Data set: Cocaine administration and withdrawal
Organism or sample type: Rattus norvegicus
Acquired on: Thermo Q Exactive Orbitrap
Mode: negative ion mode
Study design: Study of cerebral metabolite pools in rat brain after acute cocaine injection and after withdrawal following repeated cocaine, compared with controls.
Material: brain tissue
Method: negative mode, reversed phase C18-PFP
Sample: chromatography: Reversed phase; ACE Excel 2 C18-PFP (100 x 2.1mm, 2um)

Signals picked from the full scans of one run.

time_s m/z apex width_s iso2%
296 171.2 4.8e4 2 -
296 297.3 1.5e4 2 -
296 535.4 1.3e4 2 -
296 483.3 9.0e3 4 -
296 403.2 7.7e3 4 -
296 299.3 6.6e3 6 -
296 874.0 6.5e3 3 -
296 376.3 3.0e4 2 -
296 292.2 9.9e3 2 -
297 250.2 2.8e4 2 -
297 184.1 1.4e4 99 -
297 315.3 1.4e4 2 -
297 265.2 2.1e4 2 -
297 253.2 1.9e4 2 -
297 328.4 6.0e3 6 -
298 407.1 2.9e4 2 -
298 339.3 2.2e4 2 -
298 311.3 2.2e4 6 -
298 491.1 1.5e4 2 -
298 319.3 1.5e4 2 -
298 327.3 1.4e4 3 -
298 167.0 9.7e3 6 -
298 273.0 6.3e3 4 -
298 399.2 1.8e4 2 -
298 309.2 1.4e4 6 -
298 207.2 1.1e4 2 -
298 356.4 9.7e3 9 -
298 358.1 7.7e3 1 -
299 449.2 2.1e4 3 -
299 382.1 1.1e4 2 -
299 400.3 1.0e4 3 -
299 380.1 9.4e3 1 -
299 374.3 8.5e3 3 -
299 344.2 8.3e3 5 -
299 583.3 6.8e3 4 -
299 248.2 2.5e4 2 -
299 277.2 1.5e4 2 -
299 359.3 1.4e4 5 -
299 325.3 1.4e4 3 -
299 475.4 1.4e4 3 -
299 536.4 1.3e4 3 -
299 604.3 7.7e3 3 -
299 993.1 6.7e3 5 -
299 582.5 6.5e3 3 -
299 579.3 6.0e3 6 -
300 422.3 4.6e4 2 -
300 497.2 4.1e4 4 21
300 195.2 3.0e4 2 -
300 519.3 2.2e4 2 -
300 343.4 1.6e4 4 -
300 602.2 9.1e3 4 -
300 925.6 8.5e3 2 -
300 625.1 8.1e3 3 -
300 444.3 6.9e3 9 -
300 360.4 6.6e3 6 -
300 464.4 2.4e4 3 -
300 892.2 7.4e3 1 -
300 601.2 6.9e3 5 -
300 504.5 6.5e3 2 -
301 921.1 2.0e4 1 -
301 513.2 1.8e4 4 -
301 979.6 1.5e4 5 -
301 465.4 1.3e4 4 -
301 383.3 8.1e3 5 -
301 897.2 8.1e3 4 -
301 966.5 8.0e3 3 -
301 817.4 7.6e3 3 -
301 506.3 7.6e3 3 -
301 554.2 6.8e3 7 -
301 972.9 6.6e3 4 -
301 815.4 6.3e4 2 -
301 239.2 3.2e4 2 -
301 257.2 2.9e4 2 -
301 943.4 2.6e4 2 24
301 539.1 2.6e4 2 -
301 292.1 2.5e4 3 -
301 453.1 1.8e4 2 -
301 859.6 1.7e4 4 -
301 429.3 1.7e4 2 -
301 596.4 1.4e4 4 -
301 454.2 1.2e4 2 -
301 472.6 1.1e4 3 -
301 490.4 9.7e3 4 -
301 823.4 9.2e3 3 -
301 258.2 9.2e3 3 -
301 505.2 9.0e3 7 -
301 619.2 9.0e3 4 -
301 553.2 8.5e3 2 -
301 988.6 8.4e3 3 -
301 556.5 8.1e3 4 -
301 576.2 8.0e3 3 -
301 467.2 7.9e3 3 -
301 473.4 6.2e3 11 -
301 524.5 6.0e3 6 -
302 447.3 4.0e4 2 -
302 215.2 3.2e4 2 -
302 995.8 1.5e4 3 -
302 532.4 9.3e3 3 -
302 629.3 8.7e3 3 -
302 557.4 8.2e3 6 -
302 446.5 8.1e3 3 -
302 630.4 7.0e3 4 -
302 903.8 6.9e3 5 -
302 598.2 6.0e3 5 -
302 330.3 5.9e3 6 -
302 279.2 5.7e4 2 -
302 341.3 5.0e4 2 -
302 211.1 3.6e4 2 -
302 195.0 2.6e4 1 -
302 300.2 1.9e4 2 -
302 217.2 1.4e4 2 -
302 418.4 9.0e3 9 -
302 540.4 8.9e3 4 -
302 645.8 6.7e3 6 -
302 865.3 6.5e3 3 -
302 652.5 6.1e3 5 -
302 627.3 6.1e3 2 -
302 151.1 6.1e3 6 -
302 827.3 6.0e3 3 -
302 227.2 4.9e4 2 -
302 285.0 4.0e4 2 -
302 235.2 3.9e4 2 -
302 449.2 1.9e4 2 -
302 373.1 1.0e4 3 -
302 511.4 8.7e3 4 -
302 530.7 6.7e3 4 -
303 607.4 4.0e4 3 -
303 335.2 2.3e4 2 -
303 937.9 1.7e4 3 -
303 509.4 1.3e4 2 -
303 834.3 1.2e4 2 -
303 487.1 1.1e4 3 -
303 417.3 1.0e4 5 -
303 392.3 9.9e3 2 -
303 266.4 8.6e3 5 -
303 672.6 8.2e3 2 -
303 531.4 8.1e3 5 -
303 857.6 6.5e3 2 -
303 479.7 6.0e3 3 -
303 393.0 1.4e4 3 -
303 284.3 1.3e4 3 -
303 939.3 1.2e4 2 -
303 947.4 1.1e4 3 -
303 369.3 9.6e3 6 -
303 538.4 9.3e3 4 -
303 398.9 7.8e3 3 -
303 682.7 7.4e3 5 -
303 537.3 7.4e3 6 -
303 908.3 7.3e3 3 -
303 314.4 7.2e3 7 -
303 855.4 6.4e3 4 -
303 687.4 6.3e3 3 -
303 691.3 6.1e3 6 -
303 824.3 6.0e3 3 -
304 352.9 1.6e4 2 -
304 229.0 1.6e4 7 -
304 115.0 1.4e4 95 -
304 923.3 1.4e4 4 -
304 895.4 1.0e4 8 -
304 441.3 9.1e3 2 -
304 424.6 9.0e3 2 -
304 559.3 6.8e3 2 -
304 350.2 6.7e3 3 -
304 482.2 6.7e3 5 -
304 541.2 6.4e3 7 -
304 316.1 4.1e4 2 -
304 206.3 1.4e4 1 -
304 945.8 1.2e4 2 -
304 914.1 1.0e4 3 -
304 973.4 9.2e3 4 -
304 560.3 8.5e3 3 -
304 95.0 7.9e3 14 -
304 870.2 7.6e3 6 -
304 664.7 7.2e3 5 -
304 440.1 6.4e3 3 -
304 529.2 6.0e3 3 -
304 673.4 5.9e3 11 -
304 194.2 4.0e4 2 -
304 657.2 2.4e4 2 -
304 497.2 1.8e4 2 -
304 291.3 1.5e4 6 -
304 929.8 1.4e4 3 -
304 113.0 1.1e4 25 -
304 910.1 9.0e3 2 -
304 802.3 6.9e3 6 -
304 395.2 6.6e3 7 -
304 205.2 6.2e3 3 -
304 365.4 6.0e3 8 -
305 413.3 3.4e4 2 -
305 185.1 3.1e4 2 -
305 361.0 1.8e4 2 -
305 385.3 1.6e4 2 -
305 621.2 1.2e4 3 -
305 149.1 1.2e4 2 -
305 862.6 1.1e4 5 -
305 633.3 1.1e4 4 -
305 494.3 8.9e3 3 -
305 386.3 8.5e3 7 -
305 970.0 7.5e3 5 -
305 428.4 6.7e3 3 -
